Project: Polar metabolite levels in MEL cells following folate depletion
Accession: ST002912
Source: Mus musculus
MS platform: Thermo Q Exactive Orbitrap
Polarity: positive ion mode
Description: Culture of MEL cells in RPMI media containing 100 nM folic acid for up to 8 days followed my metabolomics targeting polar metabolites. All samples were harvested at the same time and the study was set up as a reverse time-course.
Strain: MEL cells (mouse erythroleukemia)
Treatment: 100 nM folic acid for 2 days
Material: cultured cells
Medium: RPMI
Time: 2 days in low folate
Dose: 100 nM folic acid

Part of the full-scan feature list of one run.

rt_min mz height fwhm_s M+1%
14.31 175.196 1.8e5 7 -
14.31 207.109 1.1e5 22 -
14.31 91.743 1.0e5 22 -
14.31 381.220 7.7e4 13 -
14.31 539.992 7.3e4 16 -
14.31 254.174 7.2e4 4 -
14.34 219.108 7.0e5 20 -
14.34 70.065 6.4e5 13 -
14.34 116.070 4.1e5 28 -
14.34 145.170 8.5e4 278 -
14.34 235.056 7.3e4 19 -
14.36 112.087 6.5e5 22 -
14.36 129.113 3.1e5 16 -
14.36 146.092 2.8e5 20 -
14.36 393.194 1.8e5 15 6
14.36 184.130 1.3e5 23 -
14.36 114.055 1.2e5 20 -
14.36 235.047 9.8e4 15 -
14.36 252.144 7.0e4 3 -
14.37 386.206 6.3e5 16 -
14.39 219.082 3.7e5 26 -
14.39 174.087 3.4e5 20 -
14.39 138.105 2.9e5 9 -
14.39 359.238 2.8e5 13 4
14.39 213.075 2.0e5 20 -
14.39 148.108 1.4e5 16 -
14.39 292.197 1.3e5 16 -
14.39 415.176 7.8e4 13 -
14.39 409.158 7.7e4 18 -
14.39 228.232 7.5e4 9 -
14.39 276.074 7.0e4 16 -
14.41 254.092 3.2e5 22 -
14.41 428.036 2.4e5 15 -
14.41 779.698 1.8e5 7 -
14.41 157.108 1.8e5 28 -
14.41 436.342 1.8e5 524 -
14.41 387.210 1.3e5 10 -
14.41 387.176 9.1e4 15 -
14.41 198.104 9.0e4 18 -
14.41 73.063 7.8e4 20 -
14.41 116.107 7.5e4 9 -
14.44 184.124 4.5e5 26 -
14.44 779.519 2.5e5 4 -
14.44 779.427 1.7e5 9 -
14.44 175.196 1.5e5 12 -
14.44 131.101 1.3e5 20 -
14.44 136.103 1.2e5 20 -
14.44 128.082 9.2e4 20 -
14.44 74.024 7.8e4 15 -
14.44 391.052 7.0e4 22 -
14.46 319.029 8.9e4 7 -
14.48 793.595 1.2e5 6 -
14.51 175.111 7.2e5 13 -
14.51 175.127 5.6e5 18 -
14.53 175.113 7.7e5 6 -
14.53 247.165 7.9e4 72 -
14.56 714.725 3.0e5 7 -
14.58 175.130 2.3e5 12 -
14.61 779.608 1.3e5 10 -
14.63 120.102 7.3e4 22 -
14.66 252.163 3.1e5 22 -
14.66 779.699 1.4e5 6 -
14.66 175.056 9.1e4 6 -
14.68 714.976 1.2e5 10 -
14.68 175.182 7.6e4 7 -
14.71 779.336 9.8e4 7 -
14.71 138.105 8.5e4 7 -
14.71 252.664 7.2e4 21 15
14.73 149.013 7.8e4 138 -
14.76 120.102 7.2e4 176 -
14.78 90.091 9.0e4 273 -
14.78 142.948 7.5e4 81 -
14.78 148.060 7.4e4 107 -
14.78 180.086 6.9e4 51 -
14.86 157.133 1.4e5 338 -
14.86 779.427 1.1e5 7 -
14.86 779.334 7.3e4 9 -
14.86 241.154 7.1e4 257 -
14.93 159.149 2.1e5 336 -
14.93 175.113 8.7e4 12 -
14.93 714.975 7.2e4 12 -
14.96 339.264 2.9e5 504 -
15.03 156.077 1.0e5 212 -
15.03 151.096 9.1e4 272 -
15.03 150.112 8.0e4 272 -
15.38 217.191 7.4e4 247 -
15.38 340.268 7.0e4 246 -
15.56 257.153 7.3e4 8 -
16.26 175.119 8.9e5 32 -
16.31 176.139 7.8e4 71 -
16.64 287.244 3.2e5 66 -
17.82 233.967 8.9e4 171 -
17.90 351.937 1.1e5 148 -
18.20 197.017 2.0e5 166 -
18.20 198.001 1.5e5 214 -
18.20 102.013 8.7e4 124 -
18.32 174.001 8.7e4 155 -
18.45 273.960 1.1e5 110 -
18.45 155.990 7.1e4 152 -
18.55 143.040 6.6e5 169 -
18.55 119.039 1.3e5 115 -
18.55 374.903 1.2e5 98 -
18.55 181.939 1.0e5 29 22
18.55 120.024 9.4e4 125 -
18.60 296.926 1.1e5 46 -
18.63 125.071 1.2e5 310 -
18.63 218.949 8.1e4 31 -
18.73 89.107 3.4e5 68 -
18.73 96.957 9.0e4 254 -
18.75 147.168 1.7e5 321 -
18.75 250.051 7.0e4 15 -
18.82 263.146 1.2e5 34 -
18.85 140.971 6.3e5 19 -
18.85 162.929 4.1e5 20 -
18.85 217.104 8.6e4 7 -
18.87 128.946 3.5e5 9 -
18.87 206.943 2.6e5 24 -
18.90 202.921 6.7e5 49 -
18.90 268.893 4.1e5 46 -
18.90 709.783 1.3e5 6 -
18.90 378.904 1.2e5 11 -
18.90 186.944 9.8e4 9 -
18.90 256.058 8.8e4 6 -
18.90 186.912 7.8e4 7 -
18.90 226.936 7.2e4 10 -
18.92 91.743 1.3e5 6 -
18.92 531.815 1.3e5 6 -
18.92 536.165 9.5e4 6 -
18.92 583.275 9.1e4 9 -
18.92 334.864 8.3e4 6 -
18.94 485.898 7.1e4 7 -
18.97 274.897 3.1e5 4 -
18.97 466.842 2.6e5 6 -
18.97 261.130 1.0e5 9 -
18.97 433.882 9.4e4 9 -
18.97 360.891 9.2e4 6 -
18.97 440.828 9.2e4 10 -
18.97 272.915 8.2e4 7 -
18.97 296.050 8.2e4 4 -
18.97 329.890 6.8e4 3 -
18.99 234.929 3.8e5 9 -
18.99 582.272 3.8e5 50 -
18.99 739.311 2.3e5 11 -
18.99 168.953 2.3e5 7 -
18.99 140.068 1.6e5 10 -
18.99 87.092 1.1e5 255 -
18.99 166.975 1.1e5 16 -
18.99 359.895 1.1e5 4 -
18.99 611.868 8.5e4 6 -
18.99 274.789 7.5e4 3 -
19.01 466.840 5.5e5 22 -
19.01 234.929 5.4e5 7 -
19.01 286.928 1.9e5 44 -
19.01 418.871 1.3e5 20 -
19.01 70.753 9.3e4 7 -
19.01 463.871 8.5e4 4 -
19.04 234.905 6.8e5 33 -
19.04 770.311 3.1e5 24 -
19.04 212.032 2.8e5 36 -
19.04 837.726 2.6e5 18 -
19.04 162.953 2.4e5 24 -
19.04 717.329 2.1e5 14 -
19.04 652.756 1.5e5 7 -
19.04 478.834 1.2e5 7 -
19.04 251.944 1.0e5 10 -
19.04 360.922 8.6e4 13 -
19.06 728.321 3.8e5 18 -
19.06 717.831 3.4e5 23 -
19.06 444.873 3.4e5 20 -
19.06 801.812 2.7e5 7 -
19.06 572.850 2.4e5 16 -
19.06 546.793 1.7e5 34 -
19.06 487.365 1.5e5 7 -
19.06 865.785 1.5e5 18 -
19.06 765.739 1.4e5 6 -
19.06 845.274 1.4e5 7 -
19.06 212.212 1.2e5 10 -
19.06 275.031 9.3e4 7 -
19.06 319.894 9.2e4 4 -
19.06 352.899 8.1e4 9 -
19.09 381.877 9.0e5 24 -
19.09 853.792 9.0e5 21 17
19.09 541.819 8.9e5 23 -
19.09 634.818 8.6e5 23 -
19.09 968.775 7.1e5 24 -
19.09 234.077 6.7e5 40 -
19.09 354.895 6.7e5 24 -
19.09 950.737 6.2e5 18 -
19.09 813.774 6.2e5 14 -
19.09 234.929 5.8e5 7 -
19.09 382.879 5.5e5 18 -
19.09 297.921 4.8e5 31 -
19.09 625.800 4.6e5 14 -
19.09 815.746 4.1e5 16 -
19.09 897.755 4.1e5 18 -
19.09 705.836 4.1e5 18 -
19.09 633.849 4.0e5 24 40
19.09 316.920 3.8e5 9 -
19.09 613.338 3.5e5 10 -
19.09 689.773 3.3e5 6 -
